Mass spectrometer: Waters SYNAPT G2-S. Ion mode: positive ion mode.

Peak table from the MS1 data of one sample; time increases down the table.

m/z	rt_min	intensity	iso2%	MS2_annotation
89.060	31.46	1.3e3	-
133.086	31.46	1.2e3	-
637.302	31.49	9.9e4	6
595.315	31.49	2.4e4	9
654.328	31.49	2.3e4	-
581.239	31.49	7.3e3	-
497.339	31.49	3.9e3	-
384.419	31.49	2.5e3	-
371.063	31.49	1.5e3	-
540.136	31.49	1.4e3	-
458.470	31.53	4.2e4	5
610.181	31.53	4.6e3	-
539.656	31.53	3.2e3	-
611.339	31.53	1.5e3	-
730.563	31.53	1.5e3	-
525.639	31.53	1.2e3	-
577.304	31.56	1.1e5	9
391.340	31.56	4.1e4	-
341.092	31.56	1.8e4	-
609.329	31.56	1.2e4	-
413.322	31.56	1.2e4	-
599.286	31.56	8.8e3	-
429.296	31.56	6.0e3	-
323.082	31.56	3.7e3	-
264.063	31.56	3.4e3	-
685.200	31.56	2.5e3	-
615.255	31.56	2.4e3	-
195.123	31.56	2.2e3	-
482.404	31.56	2.0e3	-
638.480	31.56	1.6e3	-
522.664	31.56	1.5e3	-
329.318	31.56	1.5e3	-
285.242	31.56	1.5e3	-
243.116	31.56	1.5e3	-
192.042	31.56	1.4e3	-
237.079	31.56	1.2e3	-
161.060	31.62	3.5e4	-	C10H9O2+
452.392	31.62	1.5e4	-
435.366	31.62	1.4e4	-
133.065	31.62	9.1e3	-
328.320	31.62	7.8e3	-
457.348	31.62	4.9e3	-
419.314	31.62	2.3e3	-
570.456	31.62	2.2e3	-
614.478	31.62	1.5e3	-
377.324	31.62	1.4e3	-
758.217	31.65	1.5e4	56
441.296	31.65	6.0e3	-
593.335	31.65	2.6e3	-
421.351	31.65	1.4e3	-
496.418	31.69	9.4e3	-
457.269	31.69	3.0e3	-
479.391	31.69	2.5e3	-
241.179	31.72	2.3e4	-
185.117	31.72	1.8e4	-
337.234	31.72	1.6e4	-
645.330	31.72	1.4e4	-
315.252	31.72	1.3e4	-	C18H35O4+
556.439	31.72	1.2e4	-
139.112	31.72	7.8e3	-
600.465	31.72	5.9e3	-
121.102	31.72	5.0e3	-
527.656	31.72	3.4e3	-
149.096	31.72	1.5e3	-
167.107	31.72	1.3e3	-
726.532	31.72	1.3e3	-
93.071	31.72	1.3e3	-
512.413	31.75	2.1e4	-
269.099	31.75	2.0e4	-
468.387	31.75	9.7e3	-
540.444	31.75	4.5e3	-
451.361	31.75	4.2e3	-
547.354	31.75	2.2e3	-
682.507	31.75	1.3e3	-
363.309	31.81	6.3e3	-
407.335	31.81	5.8e3	-
424.361	31.81	2.5e3	-
540.158	31.81	1.8e3	-
319.283	31.81	1.7e3	-
297.240	31.81	1.5e3	-
584.469	31.81	1.5e3	-
151.097	31.81	1.4e3	-
659.345	31.84	4.2e3	-
296.294	31.90	2.2e4	3
627.319	31.90	2.0e4	-
660.349	31.90	1.5e3	-
399.357	31.92	1.1e4	5
198.940	31.95	1.5e3	-
457.265	31.95	1.3e3	-
629.329	31.95	1.2e3	-
629.321	31.96	1.8e3	-
214.917	31.96	1.8e3	-
84.960	31.96	3.1e3	-
118.087	32.14	1.2e3	-
118.087	33.41	1.2e3	-
118.087	36.22	1.3e3	-
118.087	37.35	1.3e3	-
118.087	38.22	1.4e3	-
